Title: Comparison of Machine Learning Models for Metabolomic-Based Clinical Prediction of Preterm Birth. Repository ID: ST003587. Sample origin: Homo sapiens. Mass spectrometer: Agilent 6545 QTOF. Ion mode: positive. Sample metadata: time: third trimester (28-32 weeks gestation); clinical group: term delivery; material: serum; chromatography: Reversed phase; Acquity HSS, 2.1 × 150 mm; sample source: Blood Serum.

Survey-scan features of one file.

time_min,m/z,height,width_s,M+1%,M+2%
0.16,158.002,3.6e2,26,-,-
0.22,143.959,3.6e2,19,-,-
0.25,67.996,3.5e2,10,-,-
0.29,69.495,4.5e2,37,-,-
0.33,182.961,3.5e2,7,-,-
0.35,188.919,3.5e2,12,-,-
0.40,89.009,4.1e2,18,-,-
0.41,117.960,3.9e2,3,-,-
0.44,63.003,3.8e2,8,-,-
0.49,63.003,3.6e2,7,-,-
0.54,69.515,3.8e2,14,-,-
0.64,158.002,3.4e2,8,-,-
0.69,63.003,4.1e2,3,-,-
0.69,89.009,4.4e2,3,-,-
0.71,199.976,4.4e2,28,-,-
0.71,143.959,3.5e2,12,-,-
0.75,126.999,9.2e2,4,-,-
0.75,102.022,4.5e2,3,-,-
0.75,78.529,4.3e2,3,-,-
0.75,66.018,4.9e2,3,-,-
0.75,101.025,4.6e2,3,-,-
0.76,74.032,1.2e3,3,-,-
0.76,74.531,1.0e3,3,-,-
0.76,88.990,4.1e2,3,-,-
0.76,87.993,3.8e2,2,-,-
0.76,129.019,3.6e2,3,-,-
0.76,68.982,8.4e2,3,-,-
0.76,157.083,7.2e2,27,-,-
0.76,200.973,6.7e2,3,-,-
0.76,151.035,5.1e2,3,-,-
0.76,123.092,4.0e2,10,-,-
0.77,295.150,1.4e3,2,-,-
0.77,133.097,1.0e3,2,-,-
0.77,105.003,5.3e2,3,-,-
0.77,291.155,4.8e2,1,-,-
0.77,308.217,3.8e2,5,-,-
0.78,146.165,7.6e2,6,-,-
0.78,310.186,6.8e2,2,-,-
0.78,116.070,6.8e2,2,-,-
0.79,331.147,8.9e2,3,-,-
0.79,243.941,4.7e2,2,-,-
0.79,204.957,7.0e2,2,-,-
0.79,408.918,5.1e2,2,-,-
0.79,220.934,4.6e2,2,-,-
0.80,189.160,1.7e3,4,-,-
0.80,272.944,1.2e3,2,-,-
0.80,288.920,6.2e2,2,-,-
0.80,340.931,5.6e2,2,-,-
0.80,287.070,6.4e2,3,-,-
0.80,212.040,5.6e2,4,-,-
0.80,156.077,5.0e2,4,-,-
0.80,355.056,4.1e2,3,-,-
0.80,540.888,3.6e2,2,-,-
0.81,169.095,8.7e2,4,-,-
0.81,676.857,5.5e2,3,-,-
0.81,179.090,3.7e2,2,-,-
0.81,472.900,3.4e2,2,-,-
0.81,463.025,3.4e2,2,-,-
0.82,327.051,1.5e3,3,-,-
0.82,259.064,6.0e2,2,-,-
0.82,489.103,5.1e2,2,-,-
0.82,608.874,4.5e2,3,-,-
0.82,202.069,9.4e2,4,-,-
0.82,244.924,4.1e2,2,-,-
0.83,668.867,1.4e3,2,-,-
0.83,446.886,1.3e3,3,-,-
0.83,736.855,1.1e3,2,-,-
0.83,804.842,8.2e2,2,-,-
0.83,310.912,7.8e2,3,-,-
0.83,353.128,7.6e2,4,-,-
0.83,872.828,7.5e2,2,-,-
0.83,177.061,7.1e2,4,-,-
0.83,600.880,6.8e2,2,-,-
0.83,744.846,5.5e2,3,-,-
0.83,582.860,5.2e2,2,-,-
0.83,940.816,5.1e2,2,-,-
0.83,786.822,3.9e2,1,-,-
0.84,378.899,1.2e3,3,-,-
0.84,514.874,6.3e2,3,-,-
0.84,718.836,6.0e2,2,-,-
0.84,650.847,4.5e2,2,-,-
0.84,448.178,1.0e3,2,-,-
0.84,106.951,4.4e2,3,-,-
0.85,692.832,2.0e3,1,-,-
0.85,556.858,2.0e3,2,-,-
0.85,624.845,1.9e3,1,-,-
0.85,760.819,1.5e3,1,-,-
0.85,221.018,1.6e3,3,-,-
0.85,284.909,1.2e3,2,-,-
0.85,354.893,9.8e2,2,-,-
0.85,454.202,9.1e2,2,-,-
0.85,422.881,8.6e2,2,-,-
0.85,298.064,6.2e2,3,-,-
0.85,490.869,6.0e2,1,-,-
0.86,605.181,1.3e3,2,-,-
0.86,232.896,1.2e3,3,-,-
0.86,484.052,1.2e3,3,-,-
0.86,478.842,1.1e3,2,-,-
0.86,191.040,1.1e3,4,-,-
0.86,614.816,7.3e2,1,-,-
0.86,546.829,7.0e2,2,-,-
0.86,548.826,5.0e2,1,-,-
0.86,234.894,5.0e2,2,-,-
0.86,552.041,4.1e2,2,-,-
0.86,410.855,1.3e3,2,-,-
0.86,342.868,8.7e2,2,-,-
0.86,412.852,8.4e2,2,-,-
0.87,274.880,8.1e2,2,-,-
0.87,402.823,6.8e2,2,-,-
0.87,344.865,5.4e2,2,-,-
0.87,468.814,5.3e2,1,-,-
0.87,364.052,7.7e2,3,-,-
0.87,400.827,7.5e2,2,-,-
0.87,332.839,4.8e2,1,-,-
0.88,206.894,2.0e3,2,-,-
0.88,208.891,1.2e3,2,-,-
0.88,134.018,5.6e2,2,-,-
0.88,334.836,5.3e2,1,-,-
0.88,172.095,4.0e2,1,-,-
0.89,156.043,1.6e3,1,-,-
0.89,287.244,9.6e2,2,-,-
0.89,264.852,6.9e2,1,-,-
0.89,266.849,6.7e2,1,-,-
0.89,392.794,5.9e2,1,-,-
0.90,137.071,4.5e2,8,-,-
0.90,150.112,1.1e3,8,-,-
0.91,98.919,3.4e2,3,-,-
0.91,383.115,1.4e3,9,-,-
0.91,219.027,1.2e3,6,-,-
0.91,193.155,1.1e3,2,-,-
0.91,370.740,6.3e2,4,-,-
0.91,494.841,5.4e2,5,-,-
0.91,376.730,5.2e2,3,-,-
0.91,434.690,5.2e2,4,-,-
0.91,606.567,3.9e2,2,-,-
0.91,189.134,3.8e2,1,-,-
0.92,314.778,1.4e3,4,-,-
0.92,372.736,1.3e3,4,-,-
0.92,156.042,1.3e3,3,-,-
0.92,432.693,9.1e2,4,-,-
0.92,138.906,6.0e2,5,-,-
0.92,378.924,5.8e2,6,-,-
0.92,428.698,4.3e2,2,-,-
0.92,548.609,4.2e2,3,-,-
0.92,106.086,4.1e2,3,-,-
0.92,496.838,3.4e2,3,-,-
0.92,374.733,1.0e3,4,-,-
0.92,152.022,9.9e2,3,-,-
0.92,430.695,9.6e2,4,-,-
0.92,96.922,8.3e2,7,-,-
0.92,376.928,6.7e2,5,-,-
0.92,154.059,6.5e2,4,-,-
0.92,490.651,5.8e2,4,-,-
0.92,140.904,5.0e2,4,-,-
0.92,249.106,4.5e2,5,-,-
0.93,196.865,1.6e3,5,-,-
0.93,258.817,1.2e3,5,-,-
0.93,316.775,8.0e2,4,-,-
0.93,312.781,7.8e2,4,-,-
0.93,160.035,9.9e2,6,-,-
0.93,320.966,6.6e2,6,-,-
0.93,316.110,5.6e2,6,-,-
0.93,488.654,5.0e2,4,-,-
0.93,230.953,4.1e2,2,-,-
0.93,492.646,3.5e2,4,-,-
0.94,198.862,1.5e3,4,-,-
0.94,82.944,9.8e2,7,-,-
0.94,164.029,5.6e2,9,-,-
0.94,200.858,5.1e2,4,-,-
0.94,340.047,3.8e2,6,-,-
0.95,215.070,1.9e3,8,-,-
0.95,169.058,9.8e2,6,-,-
0.95,261.012,9.2e2,6,-,-
0.95,283.162,4.1e2,2,-,-
0.95,309.178,1.8e3,2,-,-
0.95,247.201,1.5e3,3,-,-
0.95,338.050,1.3e3,5,-,-
0.95,305.207,8.7e2,4,-,-
0.95,279.142,8.5e2,3,-,-
0.95,228.171,5.1e2,3,-,-
0.95,331.110,3.8e2,7,-,-
0.96,275.171,1.2e3,3,-,-
0.96,318.969,8.2e2,6,-,-
0.96,300.104,4.6e2,6,-,-
0.96,170.080,7.2e2,10,-,-
0.96,261.180,5.8e2,5,-,-
0.97,176.128,6.9e2,7,-,-
0.97,263.008,3.9e2,5,-,-
0.97,142.047,1.1e3,8,-,-
0.97,100.112,7.3e2,9,-,-
0.97,147.119,4.2e2,7,-,-
0.98,113.107,2.0e3,3,-,-
0.98,188.128,1.5e3,6,-,-
0.98,274.089,1.4e3,9,-,-
0.98,143.117,1.1e3,3,-,-
0.98,345.273,1.1e3,3,-,-
0.98,306.151,8.5e2,4,-,-
0.98,301.247,7.9e2,4,-,-
0.98,134.118,7.2e2,7,-,-
0.98,219.084,5.7e2,9,-,-
